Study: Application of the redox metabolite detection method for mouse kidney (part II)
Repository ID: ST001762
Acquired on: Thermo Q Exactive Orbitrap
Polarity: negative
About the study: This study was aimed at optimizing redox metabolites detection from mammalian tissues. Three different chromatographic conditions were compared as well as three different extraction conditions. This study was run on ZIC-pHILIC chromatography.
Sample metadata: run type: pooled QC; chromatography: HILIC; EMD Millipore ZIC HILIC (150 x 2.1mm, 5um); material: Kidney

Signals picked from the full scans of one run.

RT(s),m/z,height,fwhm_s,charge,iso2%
198,199.997,2.8e5,16,-,-
198,155.966,1.6e5,7,-,-
198,220.887,7.0e4,4,-,-
198,283.256,6.8e4,4,-,-
198,554.884,6.2e4,9,-,-
198,105.022,5.5e4,12,-,-
198,231.135,4.9e4,7,-,-
198,270.252,4.6e4,3,-,-
199,431.932,6.3e4,10,-,-
199,447.975,5.1e5,36,-,-
199,167.994,3.5e5,16,-,-
199,172.958,3.5e5,68,-,-
199,99.009,1.8e5,19,-,-
199,111.009,1.6e5,24,-,-
199,120.009,1.3e5,50,-,-
199,311.915,8.4e4,6,-,-
199,151.993,7.8e4,27,-,-
199,169.123,7.1e4,16,-,-
199,302.967,5.8e4,4,-,-
199,459.327,5.7e4,7,-,-
199,303.233,5.5e4,6,-,-
201,396.999,2.4e5,23,-,-
201,149.994,1.7e5,10,-,-
201,179.992,1.3e5,6,-,-
201,294.960,1.1e5,12,-,-
201,209.003,9.5e4,34,-,-
201,321.156,9.4e4,4,-,-
201,224.083,7.0e4,6,-,-
201,227.071,6.7e4,6,-,-
201,450.915,6.3e4,6,-,-
201,694.895,5.1e4,3,-,-
202,488.912,8.9e4,10,-,-
202,134.047,4.9e5,21,-,-
202,135.986,3.0e5,10,-,-
202,128.964,2.3e5,10,-,-
202,261.958,1.4e5,10,-,-
202,464.893,1.1e5,11,-,-
202,173.009,1.1e5,7,-,-
202,339.961,9.3e4,10,-,-
202,413.954,6.9e4,4,-,-
202,383.951,5.6e4,9,-,-
202,280.207,5.2e4,4,-,-
202,276.166,4.8e4,9,-,-
204,448.919,4.2e5,12,1,-
204,136.004,4.2e5,10,-,-
204,426.907,3.1e5,10,-,-
204,142.963,2.7e5,15,-,-
204,426.913,2.1e5,7,-,-
204,248.079,2.0e5,12,-,-
204,191.020,1.5e5,19,-,-
204,405.197,1.2e5,13,-,-
204,425.103,1.2e5,15,-,-
204,340.953,7.7e4,12,-,-
204,293.968,7.5e4,13,-,-
204,302.967,7.0e4,6,-,-
205,426.976,8.7e4,9,-,-
205,430.939,7.4e4,7,-,-
205,73.029,3.1e5,32,-,-
205,185.960,2.8e5,10,-,-
205,75.009,1.6e5,56,-,-
205,111.994,1.5e5,6,-,-
205,137.036,1.4e5,16,-,-
205,139.963,1.2e5,10,-,-
205,95.014,1.2e5,10,-,-
205,280.237,9.5e4,4,-,-
207,382.948,5.3e5,3,-,-
207,268.046,5.1e5,14,1,-
207,289.954,4.7e5,14,1,-
207,87.045,4.4e5,22,-,-
207,430.928,3.8e5,12,-,-
207,123.009,3.5e5,12,-,-
207,122.003,3.2e5,24,-,-
207,170.958,1.7e5,10,-,-
207,291.957,1.6e5,13,-,-
207,151.051,1.6e5,15,-,-
207,366.970,1.4e5,7,-,-
207,312.172,1.4e5,10,-,-
207,250.145,1.4e5,3,-,-
207,242.221,9.1e4,3,-,-
208,129.019,5.3e5,31,-,-
208,230.947,4.5e5,11,-,-
208,229.954,2.8e5,5,-,-
208,124.987,2.3e5,9,-,-
208,156.966,2.3e5,7,-,-
208,267.233,1.7e5,3,-,-
208,416.094,1.5e5,15,-,-
208,335.135,1.5e5,7,-,-
208,87.009,1.3e5,86,-,-
208,343.967,9.3e4,7,-,-
210,155.966,3.7e5,12,-,-
210,82.996,3.5e5,15,-,-
210,456.940,2.1e5,6,-,-
210,472.942,1.4e5,4,-,-
211,89.024,4.5e5,9,-,-
211,257.959,2.7e5,7,-,-
212,481.972,1.3e5,9,-,-
213,418.942,2.5e5,6,-,-
213,417.950,2.4e5,10,-,-
214,394.923,5.4e5,4,-,-
214,117.019,5.0e5,7,-,-
